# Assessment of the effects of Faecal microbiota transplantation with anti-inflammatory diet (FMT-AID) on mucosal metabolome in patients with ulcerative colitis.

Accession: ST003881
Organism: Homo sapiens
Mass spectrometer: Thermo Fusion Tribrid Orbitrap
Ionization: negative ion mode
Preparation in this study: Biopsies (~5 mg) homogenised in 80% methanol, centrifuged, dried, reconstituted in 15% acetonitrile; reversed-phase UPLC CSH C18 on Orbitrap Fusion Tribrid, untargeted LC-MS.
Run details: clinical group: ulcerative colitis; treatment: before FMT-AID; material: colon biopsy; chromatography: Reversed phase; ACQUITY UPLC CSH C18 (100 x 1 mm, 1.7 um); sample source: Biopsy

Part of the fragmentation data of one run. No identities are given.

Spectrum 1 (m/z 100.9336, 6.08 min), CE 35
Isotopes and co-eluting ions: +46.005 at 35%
        MZ    rel_int
    53.482        840
    54.436        979
    56.325        999
    69.048        815
    85.582        843
    87.792        970
    92.861        938

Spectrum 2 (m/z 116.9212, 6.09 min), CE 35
        MZ    rel_int
    73.029         15
    99.925        999
   100.925         30

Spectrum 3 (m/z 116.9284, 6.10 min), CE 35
        MZ    rel_int
    73.029         15
    99.925        999
   100.925         30
   116.928        950

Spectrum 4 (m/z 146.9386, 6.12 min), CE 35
        MZ    rel_int
    61.988        999
    87.043         51
   102.932        238
   102.948         88

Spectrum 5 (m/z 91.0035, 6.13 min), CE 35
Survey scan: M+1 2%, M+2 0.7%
        MZ    rel_int
    69.317        773
    80.615        999
    88.491        829
    89.126        942

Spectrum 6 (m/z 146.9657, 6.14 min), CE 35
        MZ    rel_int
    61.988        999
    82.073         52
    89.983         50
   100.925         87
   102.931        315

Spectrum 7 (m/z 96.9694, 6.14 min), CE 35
        MZ    rel_int
    78.958        952
    79.957        999

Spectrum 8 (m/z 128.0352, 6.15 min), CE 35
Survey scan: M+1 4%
        MZ    rel_int
    54.276        269
    62.615        277
    76.080        258
    80.418        286
    87.507        273
    89.684        260
   100.343        292
   128.034        999

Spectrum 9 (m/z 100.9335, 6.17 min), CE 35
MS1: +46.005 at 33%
        MZ    rel_int
    52.193        757
    61.890        999
    68.421        837
    79.654        865
    81.408        724
    85.853        794
    89.135        843

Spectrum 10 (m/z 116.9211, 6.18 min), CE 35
        MZ    rel_int
    73.029         20
    99.925        999
   100.925         28

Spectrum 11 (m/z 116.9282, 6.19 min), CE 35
        MZ    rel_int
    73.029         13
    99.925        999
   100.925         30
   116.928        956

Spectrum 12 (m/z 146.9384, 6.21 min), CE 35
        MZ    rel_int
    50.933         47
    54.076         49
    61.909         45
    61.988        999
    89.023         45
    99.008         56
   100.925         88
   102.931        209
   102.937         52
   102.948         56

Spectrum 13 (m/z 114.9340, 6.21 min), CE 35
        MZ    rel_int
    64.046         73
    97.931        999
   102.142         82
   105.117         74
   114.933        782

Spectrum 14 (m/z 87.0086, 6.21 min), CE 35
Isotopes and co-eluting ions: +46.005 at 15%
        MZ    rel_int
    55.979        433
    58.830        472
    70.721        430
    77.495        482
    87.008        999

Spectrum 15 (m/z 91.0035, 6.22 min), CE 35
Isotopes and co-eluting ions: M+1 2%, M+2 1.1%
        MZ    rel_int
    50.312        935
    55.805        827
    61.208        922
    62.711        835
    64.149        833
    67.422        732
    82.159        818
    82.684        793
    84.116        999
    86.724        848
    88.963        752

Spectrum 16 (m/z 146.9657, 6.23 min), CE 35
        MZ    rel_int
    61.988        999
    84.930         56
    96.046         49
    96.126         48
   100.925         58
   100.933         63
   102.931        280
   102.937         59
   102.948         69

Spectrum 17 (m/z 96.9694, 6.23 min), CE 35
        MZ    rel_int
    78.958        922
    79.957        999
    95.038         13

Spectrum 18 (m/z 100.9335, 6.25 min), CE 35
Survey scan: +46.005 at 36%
        MZ    rel_int
    51.169        932
    59.575        950
    69.965        991
    72.573        837
    73.671        801
    76.470        844
    81.629        974
    86.399        973
    88.574        999

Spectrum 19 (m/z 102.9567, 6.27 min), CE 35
        MZ    rel_int
    59.222        863
    60.840        732
    61.376        999
    84.364        699
    87.641        728
    98.024        705

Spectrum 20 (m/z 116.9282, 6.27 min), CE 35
        MZ    rel_int
    73.029         12
    99.925        999
   100.925         34
   116.928        948

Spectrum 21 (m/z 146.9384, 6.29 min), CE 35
        MZ    rel_int
    61.988        999
    81.955         41
   102.931        193
   144.106         43

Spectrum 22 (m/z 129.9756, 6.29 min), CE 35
        MZ    rel_int
    57.780         93
    61.496         95
    61.988        999
    73.683         84
    88.040        259
   100.156         89
   125.498         69

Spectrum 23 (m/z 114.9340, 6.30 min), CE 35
        MZ    rel_int
    50.856         82
    51.800         83
    71.678         92
    84.581         92
    97.931        999
   103.155        104
   105.814         90
   114.933        967

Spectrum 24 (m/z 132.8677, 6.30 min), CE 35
        MZ    rel_int
    96.969         53
    99.925        203
   100.933        639
   102.931        128
   102.937         52
   103.894         36
   115.920        999
   123.011         36
   132.867        362

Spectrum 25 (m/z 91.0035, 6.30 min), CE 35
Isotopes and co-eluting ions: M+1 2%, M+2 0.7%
        MZ    rel_int
    54.216        783
    55.575        999
    56.545        845
    68.903        745
    68.925        752
    71.131        740
    72.370        738

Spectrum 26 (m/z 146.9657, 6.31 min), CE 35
        MZ    rel_int
    50.914         43
    61.988        999
    69.981         36
    73.980         46
   100.925         44
   102.931        210
   102.937         50
   146.965         49

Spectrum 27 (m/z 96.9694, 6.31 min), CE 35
        MZ    rel_int
    78.958        883
    79.957        999
    81.884         16

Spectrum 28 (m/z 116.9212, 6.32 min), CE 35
        MZ    rel_int
    73.029         12
    99.925        999
   100.925         36

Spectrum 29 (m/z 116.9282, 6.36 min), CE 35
        MZ    rel_int
    73.029         13
    99.925        981
   100.925         34
   116.928        999

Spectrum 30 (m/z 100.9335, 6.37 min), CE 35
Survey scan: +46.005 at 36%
        MZ    rel_int
    66.218        932
    66.694        893
    69.601        838
    71.945        739
    75.994        734
    86.752        952
    87.072        999

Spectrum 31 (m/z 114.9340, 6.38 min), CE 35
        MZ    rel_int
    60.031         69
    97.931        944
   113.055         65
   114.933        999

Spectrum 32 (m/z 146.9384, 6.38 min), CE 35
        MZ    rel_int
    61.988        999
    67.958         48
    89.089         45
   102.931        284
   102.948         87
   112.153         52
   138.040         48
   139.141         53

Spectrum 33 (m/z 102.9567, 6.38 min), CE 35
        MZ    rel_int
    60.039        979
    64.884        999
    76.891        946
    76.902        945
    85.062        983

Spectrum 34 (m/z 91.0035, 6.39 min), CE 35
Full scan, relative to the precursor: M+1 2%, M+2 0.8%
        MZ    rel_int
    50.573        972
    51.412        907
    52.577        753
    54.400        943
    56.538        952
    67.021        962
    73.213        999
    76.178        870

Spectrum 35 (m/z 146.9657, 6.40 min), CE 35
        MZ    rel_int
    61.988        999
    69.930         38
    94.951         52
   100.925         75
   100.933         52
   102.931        181
   102.937         58
   102.948         63

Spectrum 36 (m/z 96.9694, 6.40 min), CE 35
        MZ    rel_int
    78.958        837
    79.957        999

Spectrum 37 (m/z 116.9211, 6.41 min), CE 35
        MZ    rel_int
    73.029         20
    99.925        999
   100.925         33

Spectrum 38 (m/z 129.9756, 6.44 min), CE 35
        MZ    rel_int
    56.917        102
    61.988        999
    88.040        262
   119.976        117

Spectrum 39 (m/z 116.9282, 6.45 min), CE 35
        MZ    rel_int
    73.029         11
    99.925        907
   100.925         33
   116.928        999

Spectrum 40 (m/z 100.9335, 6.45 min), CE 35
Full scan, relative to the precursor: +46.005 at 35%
        MZ    rel_int
    51.554        861
    51.831        799
    57.088        890
    59.071        828
    59.156        911
    63.719        886
    66.459        863
    73.863        787
    79.284        999
    87.563        805
    88.289        859

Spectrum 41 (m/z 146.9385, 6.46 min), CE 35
        MZ    rel_int
    61.988        999
    98.088         51
   100.925         51
   100.933         74
   102.931        191
   102.948         77
   104.041         39

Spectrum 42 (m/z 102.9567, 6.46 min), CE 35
        MZ    rel_int
    50.713        949
    52.475        907
    53.891        877
    59.706        943
    72.589        999

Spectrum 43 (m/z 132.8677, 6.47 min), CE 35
        MZ    rel_int
    75.957         37
    78.958         41
    86.906         39
    99.925        179
   100.933        522
   102.931        169
   102.937         61
   115.920        999
   132.867        303

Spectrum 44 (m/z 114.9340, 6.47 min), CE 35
        MZ    rel_int
    59.100         79
    63.371         72
    89.658         68
    95.918         75
    97.931        999
   114.933        982

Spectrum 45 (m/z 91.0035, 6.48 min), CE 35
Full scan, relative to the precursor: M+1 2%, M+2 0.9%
        MZ    rel_int
    56.891        917
    64.063        999
    86.108        814

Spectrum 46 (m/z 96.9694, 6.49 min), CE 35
        MZ    rel_int
    60.894         13
    78.958        882
    79.957        999

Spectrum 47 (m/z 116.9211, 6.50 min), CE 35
        MZ    rel_int
    73.029         19
    99.925        999
   100.925         34

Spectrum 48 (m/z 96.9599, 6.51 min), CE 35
        MZ    rel_int
    68.029          5
    78.958        376
    79.957        383
    96.959        999

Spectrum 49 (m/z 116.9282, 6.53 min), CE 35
        MZ    rel_int
    73.029         13
    99.925        990
   100.925         32
   116.928        999

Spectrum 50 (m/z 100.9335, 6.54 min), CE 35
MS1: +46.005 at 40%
        MZ    rel_int
    54.678        858
    68.708        868
    69.984        999
    71.114        916
    75.560        931

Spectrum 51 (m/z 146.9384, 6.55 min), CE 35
        MZ    rel_int
    61.988        999
    84.875         57
    89.024         56
    92.017         46
   102.931        236
   143.052         42

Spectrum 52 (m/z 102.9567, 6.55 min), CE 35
        MZ    rel_int
    50.984        779
    62.827        762
    63.984        849
    69.538        781
    69.883        774
    70.347        897
    71.601        999
    75.319        820
    92.185        890

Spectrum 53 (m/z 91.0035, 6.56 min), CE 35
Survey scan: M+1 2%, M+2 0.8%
        MZ    rel_int
    63.880        893
    64.723        999
    80.974        869
    85.517        895

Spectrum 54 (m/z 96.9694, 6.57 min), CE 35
        MZ    rel_int
    78.958        999
    79.957        949
    80.033         20

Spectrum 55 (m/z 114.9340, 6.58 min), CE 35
        MZ    rel_int
    52.973         58
    56.026         68
    97.931        999
   114.933        754

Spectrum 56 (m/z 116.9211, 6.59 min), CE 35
        MZ    rel_int
    73.029         18
    99.925        999
   100.925         37

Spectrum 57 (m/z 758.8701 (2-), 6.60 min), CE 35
        MZ    rel_int
    84.317         33
    98.024         26
   124.040         45
   127.050         69
   128.035        605
   145.097        204
   167.045         36
   173.469         69
   184.072         30
   184.108         35
   212.139        171
   256.129        343
   534.758         36
   634.816         27
   663.327        106
   685.341         38
   691.837         34
   712.842         34
   734.855         62
   736.853         62
   749.859         53
   758.865        999

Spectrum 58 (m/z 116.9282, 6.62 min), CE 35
        MZ    rel_int
    73.029         11
    99.925        999
   100.925         33
   116.928        937

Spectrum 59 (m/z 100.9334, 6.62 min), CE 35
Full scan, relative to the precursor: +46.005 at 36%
        MZ    rel_int
    52.955        811
    52.990        980
    82.884        999

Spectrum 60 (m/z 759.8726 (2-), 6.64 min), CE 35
        MZ    rel_int
   124.039         55
   127.051        123
   128.035        999
   129.038         94
   145.097        290
   146.101         41
   167.045         38
   167.082         40
   173.470         38
   184.108         46
   195.113         36
   212.139        299
   213.143         64
   256.129        495
   257.133        118
   663.829        181
   664.328        116
   686.340         36
   728.348         36
   735.857         39
   737.860         57
   759.868        882
